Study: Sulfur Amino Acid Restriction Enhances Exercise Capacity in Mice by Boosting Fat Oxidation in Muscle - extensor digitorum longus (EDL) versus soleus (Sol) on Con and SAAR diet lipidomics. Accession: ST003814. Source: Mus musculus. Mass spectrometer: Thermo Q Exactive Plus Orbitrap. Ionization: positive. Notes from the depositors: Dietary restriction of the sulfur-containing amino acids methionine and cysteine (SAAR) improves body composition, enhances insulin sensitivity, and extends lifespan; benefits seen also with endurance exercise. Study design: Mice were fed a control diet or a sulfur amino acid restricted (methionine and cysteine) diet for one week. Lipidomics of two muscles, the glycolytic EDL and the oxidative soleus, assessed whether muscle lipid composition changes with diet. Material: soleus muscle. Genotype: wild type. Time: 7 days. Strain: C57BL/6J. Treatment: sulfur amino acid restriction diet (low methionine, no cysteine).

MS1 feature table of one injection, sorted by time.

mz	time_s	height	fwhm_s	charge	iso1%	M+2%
505.351	741	5.6e5	10	-	-	-
399.346	741	5.5e5	29	-	-	-
691.313	741	5.2e5	8	-	-	-
674.286	741	5.1e5	13	3	155	-
595.940	741	4.9e5	17	-	-	-
537.914	741	4.0e5	22	-	-	-
284.294	741	3.4e5	13	-	-	-
537.878	742	3.1e6	17	1	19	-
728.521	742	2.3e6	18	1	41	10
531.474	742	1.1e6	8	1	36	-
491.481	742	8.1e5	11	1	30	-
393.335	742	7.9e5	10	1	25	-
453.477	742	5.1e5	10	-	-	-
442.388	742	4.8e5	10	-	-	-
419.387	742	4.6e5	76	1	38	-
540.477	742	3.4e5	42	1	43	-
579.534	742	3.3e5	15	-	-	-
463.377	744	1.9e6	10	1	32	-
549.523	744	1.1e6	15	1	38	-
605.299	744	1.0e6	10	1	39	-
509.492	744	9.1e5	10	1	37	-
526.519	744	6.9e5	8	1	34	-
555.889	744	4.4e5	20	-	-	-
610.576	744	3.9e5	29	1	46	-
414.410	744	3.3e5	14	-	-	-
566.550	745	1.9e6	15	1	38	-
753.722	745	7.3e5	7	1	45	-
446.408	745	5.0e5	10	-	-	-
362.304	745	4.9e5	10	-	-	-
578.586	747	1.6e6	11	1	39	-
410.338	747	1.4e6	10	1	27	-
433.414	747	1.3e6	8	1	28	-
752.521	747	1.0e6	11	1	46	-
501.463	747	9.9e5	11	1	27	-
451.450	747	5.6e5	14	1	31	-
723.540	747	5.5e5	10	1	47	-
468.477	747	4.3e5	18	1	46	-
648.628	747	4.2e5	14	1	53	-
470.410	747	4.0e5	8	-	-	-
561.535	747	3.8e5	8	-	-	-
447.430	747	3.5e5	10	-	-	-
477.441	747	3.5e5	8	-	-	-
537.534	747	3.4e5	7	-	-	-
489.477	748	2.5e6	10	1	36	-
636.628	748	1.2e6	14	1	37	-
566.586	748	1.1e6	10	1	42	-
838.558	748	1.1e6	11	1	46	-
524.539	748	8.0e5	11	1	40	-
552.571	748	7.0e5	10	1	46	-
622.612	748	5.6e5	14	1	51	-
866.831	748	5.3e5	7	1	70	-
650.644	748	5.0e5	13	1	56	-
826.536	749	3.3e5	10	1	56	-
445.367	751	2.0e6	13	1	28	-
980.645	751	1.5e6	10	1	73	21
530.492	751	6.4e5	28	1	39	-
495.513	751	4.1e5	10	-	-	-
790.558	751	3.8e5	14	1	56	-
540.498	751	3.5e5	34	1	37	-
835.558	751	3.2e5	8	1	60	75
528.477	752	6.0e5	41	1	42	-
516.477	752	4.5e5	41	1	36	-
780.754	752	4.3e5	31	1	57	-
542.493	752	4.2e5	41	1	51	-
820.547	752	4.1e5	11	1	43	-
383.351	752	3.8e5	11	-	-	-
854.574	752	3.5e5	13	1	52	-
663.639	755	1.0e6	14	1	48	-
721.584	755	6.2e5	10	1	43	-
551.503	755	5.1e5	11	1	32	-
740.543	755	3.9e5	8	-	-	-
860.744	755	3.2e5	53	-	-	-
726.503	756	8.6e5	13	1	48	-
768.754	756	5.4e5	56	1	54	-
428.373	756	4.8e5	11	-	-	-
950.634	756	4.2e5	11	1	67	-
665.432	758	7.7e5	10	1	41	-
824.519	758	3.8e5	10	1	46	-
710.489	758	3.3e5	10	1	48	-
423.361	759	9.3e5	43	1	36	-
682.459	759	9.1e5	10	1	44	-
752.536	759	8.5e5	13	1	53	-
764.536	759	6.4e5	10	1	53	-
939.594	759	6.2e5	10	1	62	-
676.302	759	5.4e5	10	-	-	-
776.520	759	5.1e5	21	1	48	-
711.540	759	4.5e5	8	-	-	-
738.521	759	3.7e5	11	1	52	-
647.421	761	2.2e6	14	1	44	10
472.399	761	9.7e5	14	1	34	-
461.398	761	8.8e5	10	1	33	-
383.330	762	1.4e6	31	1	26	-
770.712	762	9.6e5	14	1	47	-
353.341	762	8.8e5	11	1	27	-
782.712	762	6.4e5	14	1	58	-
790.536	762	6.1e5	27	1	52	-
705.588	762	5.3e5	14	1	46	-
741.550	762	4.8e5	11	1	39	-
728.665	762	3.4e5	15	1	52	-
443.387	763	2.5e6	52	1	33	-
395.387	763	1.1e6	39	1	31	-
506.362	763	6.5e5	10	1	38	-
624.592	763	5.6e5	28	1	34	-
488.394	763	4.8e5	11	-	-	-
412.341	763	4.4e5	8	-	-	-
790.702	763	3.8e5	56	1	58	-
411.361	765	2.7e6	11	1	31	-
771.513	765	1.9e6	10	1	45	-
522.596	765	1.9e6	10	1	40	9
431.351	765	8.3e5	10	1	27	-
433.330	765	6.8e5	21	1	33	-
561.560	765	6.1e5	10	1	38	-
492.404	765	4.3e5	43	-	-	-
793.495	765	3.5e5	8	1	59	-
518.456	765	3.2e5	10	-	-	-
681.427	766	2.7e6	10	1	44	9
746.676	766	1.9e6	55	1	49	-
768.531	766	1.6e6	8	1	46	14
780.530	766	1.1e6	6	1	56	-
671.607	766	7.3e5	13	1	48	-
754.517	766	6.3e5	8	1	52	-
726.484	766	6.0e5	8	1	41	-
777.495	766	4.8e5	8	-	-	-
798.542	766	4.0e5	8	1	44	-
739.479	766	3.6e5	8	1	42	40
728.521	768	2.7e6	11	1	40	-
374.304	768	1.2e6	8	1	23	-
802.738	768	1.1e6	45	1	54	-
692.521	768	1.0e6	10	1	42	-
703.408	768	3.3e5	8	-	-	-
399.361	768	3.3e5	55	-	-	-
774.707	769	1.7e6	56	-	-	-
933.545	769	5.9e5	11	1	62	-
885.545	769	4.9e5	10	1	40	-
413.361	769	4.3e5	11	1	33	-
674.286	769	3.9e5	8	-	-	-
517.343	769	3.6e5	11	-	-	-
340.356	770	2.9e6	18	1	27	-
880.589	770	2.3e6	11	1	49	14
603.534	770	1.2e6	19	1	39	-
863.562	770	1.2e6	10	1	58	22
911.564	770	1.1e6	11	1	49	-
850.594	770	9.6e5	14	-	-	-
717.612	770	6.4e5	45	1	54	-
742.479	770	6.1e5	10	1	53	-
822.563	770	4.8e5	15	1	39	-
797.686	770	4.3e5	43	1	50	-
576.482	770	4.3e5	8	1	38	-
447.418	770	3.8e5	53	1	43	-
909.544	772	1.1e6	13	1	53	-
651.533	772	1.0e6	14	1	60	-
445.403	772	8.6e5	78	-	-	-
665.596	772	7.5e5	67	-	-	-
742.537	772	4.5e5	20	1	52	-
584.524	773	5.8e5	13	1	36	-
594.581	773	4.8e5	18	1	41	-
752.519	775	2.0e6	15	1	45	-
385.345	775	7.9e5	24	1	30	-
766.536	775	3.5e5	10	1	73	-
777.611	776	4.1e5	10	-	-	-
512.503	776	3.4e5	14	-	-	-
679.447	777	2.0e6	8	1	48	11
649.400	777	1.5e6	10	1	37	9
355.320	777	7.5e5	11	1	24	-
776.520	777	6.5e5	11	1	44	-
666.426	777	6.4e5	8	1	33	-
397.330	777	3.2e5	11	-	-	-
366.372	779	1.7e6	10	1	28	-
794.546	779	1.5e6	7	1	55	-
782.546	779	1.4e6	8	1	53	13
768.531	779	1.1e6	10	1	51	-
740.499	779	8.1e5	10	1	54	-
796.564	779	7.4e5	8	1	42	-
850.534	779	7.3e5	15	1	66	-
753.495	779	6.5e5	8	-	-	-
389.267	779	4.9e5	8	1	31	-
812.557	779	4.6e5	10	1	52	-
717.424	779	4.3e5	10	1	42	-
724.505	779	3.3e5	8	-	-	-
369.335	780	1.6e6	10	1	22	-
858.523	780	1.5e6	7	1	43	13
409.403	780	1.0e6	31	1	28	-
791.510	780	5.3e5	8	1	39	-
371.257	780	3.2e5	8	-	-	-
418.330	782	1.1e6	8	1	29	-
816.552	782	9.9e5	10	1	58	19
788.542	782	7.3e5	11	1	44	-
407.351	782	7.1e5	8	1	21	-
489.393	782	6.1e5	14	1	40	-
493.388	782	4.4e5	10	1	37	-
367.356	782	4.3e5	10	-	-	-
491.481	782	4.3e5	11	1	44	-
469.364	782	3.9e5	7	-	-	-
808.548	782	3.4e5	42	-	-	-
812.541	783	1.3e6	10	1	42	11
846.562	783	9.5e5	10	1	59	-
930.605	783	8.7e5	10	1	50	12
676.302	783	7.6e5	7	1	34	-
610.575	783	4.5e5	18	1	35	-
426.429	783	3.3e5	25	-	-	-
